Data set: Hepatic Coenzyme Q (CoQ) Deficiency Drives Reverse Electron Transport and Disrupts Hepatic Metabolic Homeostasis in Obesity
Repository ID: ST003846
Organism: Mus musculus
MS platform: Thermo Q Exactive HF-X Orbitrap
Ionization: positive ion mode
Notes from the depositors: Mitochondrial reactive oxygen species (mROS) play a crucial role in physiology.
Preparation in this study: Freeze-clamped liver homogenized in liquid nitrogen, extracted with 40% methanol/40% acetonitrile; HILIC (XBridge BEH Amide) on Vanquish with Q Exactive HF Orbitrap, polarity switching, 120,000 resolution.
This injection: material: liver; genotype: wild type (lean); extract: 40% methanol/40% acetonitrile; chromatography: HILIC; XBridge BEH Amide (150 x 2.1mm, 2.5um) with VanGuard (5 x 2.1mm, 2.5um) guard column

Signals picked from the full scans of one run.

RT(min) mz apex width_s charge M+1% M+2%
2.72 198.011 5.2e4 11 - - -
2.72 709.073 4.4e4 7 - - -
2.72 176.992 3.8e4 10 - - -
2.72 717.061 3.7e4 7 - - -
2.72 338.050 3.6e4 6 - - -
2.72 340.047 3.0e4 6 - - -
2.72 188.968 2.9e4 10 - - -
2.72 126.022 2.5e4 10 - - -
2.72 150.995 2.2e4 11 - - -
2.72 718.022 2.0e4 8 - - -
2.72 716.025 1.8e4 8 - - -
2.74 117.955 1.3e5 11 - - -
2.74 715.064 6.6e4 7 - - -
2.74 133.968 5.0e4 10 - - -
2.74 186.971 3.4e4 8 - - -
2.74 134.981 3.1e4 10 - - -
2.74 90.092 2.9e4 60 - - -
2.74 343.006 1.9e4 7 - - -
2.76 210.080 5.4e4 7 - - -
2.76 132.890 5.2e4 17 - - -
2.76 162.058 3.1e4 7 - - -
2.76 266.884 2.7e4 13 - - -
2.76 273.946 1.9e4 20 - - -
2.76 160.977 1.9e4 8 - - -
2.79 122.081 1.3e5 22 - - -
2.79 142.086 1.3e5 10 1 7 -
2.79 224.077 4.1e4 14 - - -
2.79 126.066 4.0e4 6 - - -
2.79 242.087 3.5e4 11 - - -
2.79 233.872 3.1e4 6 - - -
2.79 191.927 2.2e4 15 - - -
2.82 82.946 6.7e4 23 - - -
2.82 310.759 4.1e4 6 - - -
2.82 252.801 3.8e4 21 - - -
2.82 196.865 2.7e4 6 - - -
2.82 366.721 2.6e4 20 - - -
2.82 368.718 2.2e4 6 - - -
2.82 117.103 1.8e4 143 - - -
2.82 140.904 1.8e4 20 - - -
2.84 141.999 4.1e4 5 - - -
2.84 238.937 4.1e4 8 - - -
2.84 214.893 2.8e4 6 - - -
2.84 200.139 2.1e4 8 - - -
2.84 155.950 2.0e4 7 - - -
2.84 123.989 2.0e4 5 - - -
2.86 229.155 2.6e4 13 - - -
2.86 196.927 2.5e4 10 - - -
2.86 229.032 2.2e4 14 - - -
2.86 262.898 2.1e4 18 - - -
2.86 278.929 1.8e4 5 - - -
2.88 155.054 2.8e4 5 - - -
2.90 247.043 2.4e5 11 - - -
2.90 444.080 2.2e5 8 1 19 29
2.90 520.066 3.6e4 8 - - -
2.90 498.084 3.3e4 5 - - -
2.90 438.063 3.0e4 7 - - -
2.90 156.113 2.9e4 39 - - -
2.90 160.108 2.7e4 8 - - -
2.90 158.118 2.2e4 10 - - -
2.90 479.090 2.0e4 7 - - -
2.90 262.084 1.9e4 7 - - -
2.90 231.084 1.9e4 15 - - -
2.90 288.087 1.8e4 8 - - -
2.92 257.019 1.4e5 7 - - -
2.92 194.118 7.5e4 176 - - -
2.92 240.181 5.8e4 20 - - -
2.92 297.202 4.4e4 71 - - -
2.92 265.116 3.3e4 10 - - -
2.92 359.124 3.2e4 7 - - -
2.92 238.025 3.1e4 7 - - -
2.92 288.076 3.0e4 5 - - -
2.92 275.030 2.7e4 6 - - -
2.92 530.296 2.7e4 11 - - -
2.92 260.974 2.6e4 7 - - -
2.92 170.129 2.2e4 98 - - -
2.92 187.058 2.1e4 14 - - -
2.92 254.957 2.1e4 6 - - -
2.95 279.001 8.6e4 7 - - -
2.95 129.102 7.3e4 100 - - -
2.95 224.997 5.4e4 7 - - -
2.95 233.063 4.4e4 6 - - -
2.95 236.991 4.3e4 7 - - -
2.95 134.033 4.2e4 6 - - -
2.95 142.983 3.8e4 6 - - -
2.95 146.027 3.3e4 8 - - -
2.95 302.963 3.2e4 6 - - -
2.95 361.004 2.6e4 6 - - -
2.98 112.051 7.5e4 11 - - -
3.00 286.151 2.1e4 7 - - -
3.02 250.080 2.5e4 8 - - -
3.02 182.026 2.1e4 15 - - -
3.04 286.918 7.1e4 30 - - -
3.04 181.974 2.2e4 34 - - -
3.06 210.134 1.3e5 9 1 8 -
3.06 267.968 9.8e4 30 - - -
3.06 162.929 7.6e4 29 - - -
3.06 288.916 6.7e4 61 - - -
3.06 232.116 4.0e4 9 - - -
3.06 290.160 2.9e4 8 - - -
3.06 139.972 2.4e4 23 - - -
3.06 392.288 2.2e4 150 - - -
3.06 172.944 2.1e4 34 - - -
3.06 215.126 2.0e4 99 - - -
3.06 384.977 1.9e4 24 - - -
3.06 220.181 1.8e4 86 - - -
3.09 350.896 2.5e4 26 - - -
3.11 97.992 1.5e5 96 - - -
3.11 102.103 5.3e4 12 - - -
3.11 274.910 3.4e4 26 - - -
3.11 290.914 3.1e4 21 - - -
3.11 259.907 3.0e4 33 - - -
3.11 308.886 1.8e4 24 - - -
3.13 145.015 2.3e4 15 - - -
3.15 140.032 2.1e4 70 - - -
3.18 268.893 7.2e4 27 - - -
3.18 179.995 6.0e4 35 - - -
3.18 96.958 5.8e4 85 - - -
3.18 99.532 3.9e4 141 - - -
3.18 278.908 2.8e4 26 - - -
3.18 213.970 2.6e4 32 - - -
3.18 156.979 2.6e4 32 - - -
3.18 261.905 2.5e4 37 - - -
3.20 177.007 9.2e4 140 - - -
3.20 276.940 6.9e4 27 - - -
3.20 426.988 3.7e4 30 - - -
3.20 238.915 2.5e4 26 - - -
3.20 334.865 2.2e4 24 - - -
3.20 278.938 1.8e4 24 - - -
3.23 286.943 7.3e4 29 - - -
3.23 132.102 3.8e4 14 - - -
3.23 265.887 2.7e4 22 - - -
3.23 120.982 2.6e4 30 - - -
3.23 227.035 2.2e4 27 - - -
3.23 444.932 1.9e4 29 - - -
3.23 266.975 1.8e4 35 - - -
3.25 202.922 1.2e5 27 - - -
3.25 244.932 1.1e5 29 - - -
3.25 200.997 9.1e4 89 - - -
3.25 226.988 4.7e4 27 - - -
3.25 214.954 2.9e4 37 - - -
3.25 386.890 2.3e4 24 - - -
3.25 374.858 2.2e4 24 - - -
3.25 281.952 2.1e4 34 - - -
3.25 402.921 2.0e4 23 - - -
3.27 142.035 5.6e4 138 - - -
3.27 139.018 5.3e4 96 - - -
3.27 174.039 5.1e4 7 - - -
3.27 326.935 3.9e4 26 - - -
3.27 152.057 3.3e4 7 - - -
3.27 280.926 2.0e4 27 - - -
3.27 502.974 2.0e4 26 - - -
3.27 250.949 1.9e4 26 - - -
3.30 338.968 1.5e5 38 1 12 -
3.30 268.998 1.4e5 33 1 8 -
3.30 177.102 1.3e5 10 1 10 -
3.30 302.974 1.2e5 30 - - -
3.30 296.957 7.2e4 34 - - -
3.30 420.971 6.5e4 32 1 16 -
3.30 327.141 5.6e4 7 - - -
3.30 164.057 5.1e4 7 - - -
3.30 253.176 4.5e4 38 - - -
3.30 378.960 4.3e4 27 - - -
3.30 362.929 4.2e4 29 - - -
3.30 184.971 2.6e4 38 - - -
3.30 239.024 2.2e4 7 - - -
3.30 186.039 2.2e4 6 - - -
3.30 217.069 2.0e4 6 - - -
3.30 297.077 2.0e4 8 - - -
3.30 278.956 1.9e4 35 - - -
3.30 392.907 1.9e4 23 - - -
3.32 220.971 2.3e5 29 - - -
3.32 138.968 1.9e5 37 - - -
3.32 344.985 1.7e5 32 1 9 -
3.32 307.044 1.1e5 7 - - -
3.32 269.966 7.5e4 30 - - -
3.32 159.016 6.6e4 141 1 17 -
3.32 269.088 6.6e4 7 - - -
3.32 255.981 5.0e4 37 - - -
3.32 320.918 4.1e4 27 - - -
3.32 313.052 3.0e4 6 - - -
3.32 344.880 2.5e4 24 - - -
3.32 137.984 2.1e4 30 - - -
3.32 182.026 2.1e4 31 - - -
3.34 280.954 2.2e4 34 - - -
3.36 204.940 1.4e5 29 - - -
3.36 310.904 5.6e4 27 - - -
3.36 368.946 3.6e4 26 - - -
3.36 146.118 3.2e4 16 - - -
3.36 203.035 2.0e4 26 - - -
3.36 223.009 1.8e4 40 - - -
3.38 277.105 1.5e5 88 - - -
3.38 160.133 3.5e4 10 - - -
3.38 183.025 2.4e4 90 - - -
3.41 264.126 1.8e4 7 - - -
3.43 430.126 2.0e5 11 1 21 31
3.43 162.009 1.9e5 30 - - -
3.43 292.992 1.7e5 15 - - -
3.43 164.007 8.8e4 30 - - -
3.43 374.995 5.0e4 15 - - -
3.43 368.978 3.9e4 15 - - -
3.43 190.961 3.7e4 13 - - -
3.43 195.063 2.6e4 13 - - -
3.43 456.998 1.9e4 12 - - -
3.46 254.136 1.1e5 13 - - -
3.46 208.971 3.3e4 13 - - -
3.46 405.006 2.9e4 8 - - -
3.46 316.953 2.7e4 15 - - -
3.46 138.993 2.4e4 29 - - -
3.46 233.152 2.4e4 9 - - -
3.46 328.002 2.3e4 12 - - -
3.46 356.978 2.1e4 11 - - -
3.46 150.977 2.1e4 9 - - -
3.48 130.087 1.3e5 5 - - -
3.48 250.982 6.5e4 15 - - -
3.48 168.979 6.4e4 11 - - -
3.48 137.069 3.9e4 5 - - -
3.48 210.005 3.9e4 11 - - -
3.48 115.087 3.0e4 8 - - -
3.48 286.975 2.5e4 11 - - -
3.48 215.969 2.4e4 8 - - -
3.48 375.851 2.0e4 17 - - -
3.50 211.039 2.3e5 8 1 8 -
3.50 138.055 2.1e5 8 1 8 -
3.50 323.003 1.2e5 11 - - -
3.50 252.016 9.9e4 12 - - -
3.50 170.013 9.0e4 9 - - -
3.50 189.007 8.5e4 9 - - -
3.50 241.000 8.0e4 8 - - -
3.50 188.023 6.8e4 11 - - -
3.50 247.017 6.0e4 8 - - -
3.50 259.010 5.5e4 8 - - -
3.50 282.026 4.7e4 8 - - -
3.50 353.013 4.5e4 8 - - -
3.50 386.989 2.5e4 8 - - -
3.50 207.018 2.3e4 9 - - -
3.50 287.009 2.2e4 8 - - -
3.50 352.981 2.1e4 8 - - -
3.50 85.029 2.1e4 11 - - -
3.50 154.947 2.0e4 78 - - -
3.50 346.964 2.0e4 8 - - -
3.50 428.999 2.0e4 8 - - -
3.50 379.847 2.0e4 19 - - -
3.52 229.000 1.5e5 11 - - -
3.52 156.985 7.1e4 12 - - -
3.52 280.992 7.0e4 11 - - -
3.52 149.019 5.6e4 9 - - -
3.52 217.006 5.1e4 11 - - -
3.52 152.071 4.3e4 9 - - -
3.52 377.849 3.9e4 16 - - -
3.52 280.960 3.2e4 15 - - -
3.52 230.034 3.1e4 8 - - -
3.52 398.989 2.6e4 9 - - -
3.52 234.158 2.6e4 11 - - -
3.52 240.967 2.3e4 13 - - -
3.52 205.170 2.1e4 100 - - -
3.52 225.005 2.1e4 9 - - -
3.52 234.162 2.1e4 9 - - -
3.52 186.989 2.1e4 9 - - -
3.54 252.079 1.5e5 8 1 15 27
3.54 152.949 3.9e4 79 - - -
3.56 232.971 6.9e4 15 - - -
3.56 299.009 2.5e4 13 - - -
3.56 346.931 1.9e4 15 - - -
3.58 252.940 6.2e4 62 - - -
3.58 332.985 3.2e4 15 - - -
3.58 326.968 2.1e4 9 - - -
3.63 172.097 3.2e4 15 - - -
3.63 176.983 2.8e4 87 - - -
3.65 267.968 8.2e4 20 - - -
3.65 269.966 7.0e4 28 - - -
3.65 250.941 6.1e4 69 - - -
3.65 416.111 3.1e4 8 - - -
3.65 187.058 2.8e4 8 - - -
3.65 350.896 2.7e4 44 - - -
3.65 263.044 2.7e4 8 - - -
3.65 250.949 1.9e4 34 - - -
3.65 203.035 1.8e4 32 - - -
3.67 202.922 1.2e5 47 - - -
3.67 244.932 1.0e5 44 - - -
3.67 420.971 5.0e4 32 - - -
3.67 368.946 3.1e4 43 - - -
3.67 177.981 1.8e4 45 - - -
3.70 112.051 1.4e5 8 - - -
3.70 338.968 1.2e5 36 1 13 -
3.70 266.075 7.5e4 8 - - -
3.70 244.093 6.2e4 8 - - -
3.70 296.957 5.7e4 32 - - -
3.70 144.928 4.7e4 51 - - -
3.70 302.146 2.5e4 8 - - -
3.70 182.025 2.1e4 20 - - -
3.72 302.974 1.1e5 39 - - -
3.72 158.973 8.5e4 87 - - -
3.72 286.943 7.2e4 39 - - -
3.72 226.988 4.5e4 41 - - -
3.72 426.988 3.6e4 32 - - -
3.72 344.880 2.3e4 41 - - -
3.72 278.955 2.0e4 38 - - -
3.74 202.180 4.8e4 154 - - -
3.74 146.118 2.2e4 16 - - -
3.74 275.110 2.0e4 10 - - -
3.77 249.061 6.6e4 7 - - -
3.77 175.985 4.0e4 46 - - -
3.77 303.065 2.6e4 7 - - -
3.77 146.060 2.6e4 9 - - -
3.77 332.207 2.3e4 8 - - -
3.79 255.981 3.7e4 41 - - -
3.79 320.918 3.4e4 29 - - -
3.79 276.181 3.3e4 9 - - -
3.79 191.082 3.0e4 9 - - -
3.79 145.015 2.2e4 47 - - -
3.82 220.118 1.9e5 9 - - -
3.82 176.128 1.5e5 14 1 8 -
3.82 242.100 8.7e4 7 - - -
3.82 362.929 3.4e4 32 - - -
3.82 378.960 3.4e4 31 - - -
3.82 144.951 2.4e4 19 - - -
3.82 161.165 2.3e4 145 - - -
3.82 334.865 2.3e4 45 - - -
3.82 304.970 2.0e4 38 - - -
3.82 380.956 1.8e4 35 - - -
3.84 220.971 2.0e5 41 - - -
3.84 344.985 1.5e5 36 - - -
3.84 268.998 1.4e5 38 1 10 -
3.84 204.940 1.3e5 45 - - -
3.84 157.975 1.2e5 45 - - -
3.84 120.102 3.2e4 6 - - -
3.84 145.014 2.7e4 58 - - -
3.84 213.970 2.3e4 34 - - -
3.84 402.921 1.8e4 37 - - -
3.87 200.005 2.2e4 45 - - -
3.87 281.952 2.0e4 38 - - -
3.89 210.050 1.9e5 9 1 9 -
3.89 103.055 8.9e4 9 - - -
3.89 321.131 7.0e4 87 - - -
3.89 250.043 4.5e4 9 - - -
3.89 365.157 3.6e4 83 - - -
3.89 118.065 3.5e4 16 - - -
3.89 245.060 3.1e4 10 - - -
3.89 326.029 2.8e4 7 - - -
3.89 214.954 2.7e4 41 - - -
3.89 181.974 2.4e4 41 - - -
3.89 292.053 2.3e4 9 - - -
3.89 231.084 2.0e4 7 - - -
3.89 106.958 1.9e4 48 - - -
3.89 282.027 1.9e4 6 - - -
3.91 233.079 1.4e5 90 - - -
3.91 201.052 1.3e5 7 - - -
3.91 264.054 8.0e4 9 - - -
3.91 286.036 7.6e4 9 - - -
3.91 185.959 6.9e4 41 - - -
3.91 219.109 5.9e4 138 - - -
3.91 159.970 5.0e4 45 - - -
3.91 263.985 5.0e4 38 - - -
3.91 127.016 4.2e4 7 - - -
3.91 149.060 4.1e4 10 - - -
3.91 98.985 3.4e4 7 - - -
3.91 368.039 3.2e4 9 - - -
3.91 244.026 3.0e4 9 - - -
3.91 193.131 2.9e4 93 - - -
3.91 245.016 2.5e4 6 - - -
3.91 349.990 2.5e4 10 - - -
3.91 316.014 2.3e4 7 - - -
3.91 266.974 1.9e4 39 - - -
3.91 303.112 1.8e4 10 - - -
3.91 159.113 1.8e4 41 - - -
3.93 223.034 5.1e4 7 - - -
3.93 192.888 4.0e4 59 - - -
3.93 326.935 3.3e4 41 - - -
3.93 187.957 3.1e4 41 - - -
3.93 214.895 1.9e4 86 - - -
3.96 105.996 3.4e4 43 - - -
3.96 280.954 2.4e4 37 - - -
3.96 308.886 1.8e4 45 - - -
3.98 162.929 7.1e4 47 - - -
3.98 152.057 4.7e4 9 - - -
3.98 284.099 3.7e4 9 - - -
3.98 306.081 2.9e4 10 - - -
3.98 384.977 1.9e4 29 - - -
3.98 273.167 1.9e4 147 - - -
3.98 392.907 1.9e4 38 - - -
4.00 310.904 5.5e4 44 - - -
4.00 190.098 4.8e4 17 - - -
4.00 144.950 2.7e4 76 - - -
4.00 147.978 2.7e4 87 - - -
4.00 278.908 2.5e4 27 - - -
4.00 217.047 1.9e4 34 - - -
4.00 182.026 1.8e4 25 - - -
4.03 268.893 6.2e4 47 - - -
4.03 189.053 6.0e4 83 - - -
4.03 175.083 2.7e4 70 - - -
4.03 238.915 2.5e4 44 - - -
4.03 374.858 2.3e4 29 - - -
4.03 386.890 1.9e4 37 - - -
4.05 116.107 9.2e4 16 - - -
4.05 155.010 3.8e4 7 - - -
4.05 140.997 2.7e4 48 - - -
4.08 166.073 8.1e4 10 - - -
4.08 204.028 5.9e4 8 - - -
4.08 171.993 2.6e4 42 - - -
4.08 286.047 1.8e4 8 - - -
